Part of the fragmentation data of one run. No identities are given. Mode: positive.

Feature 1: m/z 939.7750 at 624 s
strong (>30%): 357.2386 639.5031 640.5054
medium (5-30%): 339.2289 358.2401 375.2500 641.5107
weak (<5%): 340.2291 643.4913

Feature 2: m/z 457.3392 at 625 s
strong (>30%): 165.0945 457.3401
medium (5-30%): 137.0977 166.0959
weak (<5%): 121.1062 123.1207 133.1054 135.1217 322.2727 455.3349

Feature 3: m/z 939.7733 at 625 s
strong (>30%): 357.2394 639.5015 640.5040
medium (5-30%): 339.2288 358.2427 375.2509 641.5109
weak (<5%): 376.2540 639.6423 643.4879

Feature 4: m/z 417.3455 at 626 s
strong (>30%): 137.0628
medium (5-30%): 138.0652 163.0776 177.0943 189.0923 207.1056
weak (<5%): 175.0786 203.1117 217.1284 417.3458

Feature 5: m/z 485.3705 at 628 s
strong (>30%): 485.3706
medium (5-30%): 130.0514 199.1091 321.2808 322.2855 483.3527
weak (<5%): 121.1061 205.1237 275.8907 339.2232

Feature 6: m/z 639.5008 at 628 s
strong (>30%): 339.2295 357.2405
medium (5-30%): 321.2177 323.2621 327.2376 340.2274 358.2448 375.2507 376.2571 639.4997

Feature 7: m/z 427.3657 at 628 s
strong (>30%): 165.0941
medium (5-30%): 121.1077 137.1023 149.1382 151.0784 166.0968 175.1518 177.1674 205.1258 339.2262

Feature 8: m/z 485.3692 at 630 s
strong (>30%): 321.2862 485.3684
medium (5-30%): 151.1184 188.0801 322.2855
weak (<5%): 121.1026 165.0911 258.0746 363.2218 368.1290

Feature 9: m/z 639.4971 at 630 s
strong (>30%): 339.2284 357.2375 375.2502
medium (5-30%): 321.2143 340.2301 343.2314 358.2422 373.2287 376.2511 639.4946

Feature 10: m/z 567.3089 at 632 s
strong (>30%): 567.3094
weak (<5%): 147.1175 252.2105 339.2310 479.2449 485.3845 508.2979 509.3033 549.3191 565.3820

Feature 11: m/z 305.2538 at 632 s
strong (>30%): 121.1049 133.1040 145.1036 159.1210 201.1667 287.2390
medium (5-30%): 119.0840 157.1051 161.1322 171.1162

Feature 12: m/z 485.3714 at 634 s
strong (>30%): 485.3696
medium (5-30%): 321.2810 322.2875
weak (<5%): 166.0561 219.1046 365.8484 467.3739 483.3012 483.3406 483.5678

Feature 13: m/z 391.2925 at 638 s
strong (>30%): 137.0627 177.0945
medium (5-30%): 138.0659 163.0778 165.0909 175.1168 178.0951 191.1104
weak (<5%): 121.0677 175.1506

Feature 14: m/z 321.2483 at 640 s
strong (>30%): 321.2469
medium (5-30%): 115.0894 119.0921 146.1051 173.1363 179.1435 187.0698 187.1149 287.2384 305.2612

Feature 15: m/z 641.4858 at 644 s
strong (>30%): 343.2286
medium (5-30%): 236.1681 321.2464 344.2325 345.2120 345.2489 349.2805 350.2830
weak (<5%): 341.2157 373.2148

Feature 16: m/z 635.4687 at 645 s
strong (>30%): 337.2117 355.2210 373.2330 635.4703
medium (5-30%): 119.0876 321.2457 327.2364 335.1282 338.2098 356.2245

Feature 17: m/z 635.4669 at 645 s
strong (>30%): 321.2457 337.2125 355.2220 373.2345
medium (5-30%): 327.2334 328.2394 338.2056 339.1931 356.2269 635.4652

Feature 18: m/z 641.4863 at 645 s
strong (>30%): 343.2282
medium (5-30%): 236.1688 321.2413 341.2148 344.2297 345.2051 345.2414 349.2826 350.2744 359.2189

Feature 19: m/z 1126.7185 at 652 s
strong (>30%): 201.1241 284.2291 496.3112 595.3793 596.3864 714.4513 715.4564 843.4998 1108.7158 1126.7100

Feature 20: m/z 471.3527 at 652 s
strong (>30%): 471.3535
medium (5-30%): 95.0895 129.0668 167.1229 175.1620 191.1099 321.2780 337.2138 355.2232 423.3195

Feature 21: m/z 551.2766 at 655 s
strong (>30%): 523.2812 551.2758
medium (5-30%): 408.2303 423.2629 436.2275 451.2579 495.2875 496.2742 524.2839 525.2936

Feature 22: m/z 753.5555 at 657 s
strong (>30%): 592.4468 593.4456
medium (5-30%): 165.0923 425.3447 471.3459 594.4440 610.4608 611.4724 717.5258 751.5064

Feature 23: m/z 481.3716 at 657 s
strong (>30%): 165.0927 481.3786
medium (5-30%): 137.0986 319.2660 321.2780 329.2569 357.2829 479.3228 479.3797 479.4608

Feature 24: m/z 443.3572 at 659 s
strong (>30%): 165.0948
medium (5-30%): 121.1074 149.0983 149.1361 161.1359 175.1533 177.1686 205.1287 229.1997 441.2930

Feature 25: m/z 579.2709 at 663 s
strong (>30%): 535.2798 536.2873
medium (5-30%): 461.2404 506.2437 517.2709 537.2962 538.2884 579.2670
weak (<5%): 489.2785 507.2617

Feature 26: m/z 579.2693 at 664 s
strong (>30%): 535.2784 536.2805 537.2922
medium (5-30%): 507.2826 517.2704 538.2997
weak (<5%): 301.1501 433.2162 489.2790 506.2474

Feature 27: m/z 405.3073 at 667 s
strong (>30%): 151.0783
medium (5-30%): 123.0824 152.0818 191.1099 205.1250
weak (<5%): 150.0670 153.0854 175.1142 177.0932 387.2957

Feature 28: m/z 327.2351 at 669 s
strong (>30%): 325.2275 327.2352
medium (5-30%): 109.1019 137.1428 139.0512 163.1635 170.1118 172.8527 244.1341 308.1714

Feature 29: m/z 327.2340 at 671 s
strong (>30%): 327.2345
medium (5-30%): 103.0573 130.0555 131.0025 145.0997 155.0778 257.1584 295.1565 303.1809 325.2032

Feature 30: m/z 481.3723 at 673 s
strong (>30%): 135.0825 135.1248 165.0920 186.1505 206.9521 245.1106 407.2230 451.3674 479.3391 479.3508

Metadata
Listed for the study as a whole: Homo sapiens, Rattus norvegicus
Instrument: maXis
Preparation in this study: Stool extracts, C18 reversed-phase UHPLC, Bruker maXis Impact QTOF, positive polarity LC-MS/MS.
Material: stool
Method: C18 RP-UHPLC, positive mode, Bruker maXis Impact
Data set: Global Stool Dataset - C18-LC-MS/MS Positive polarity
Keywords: Stool
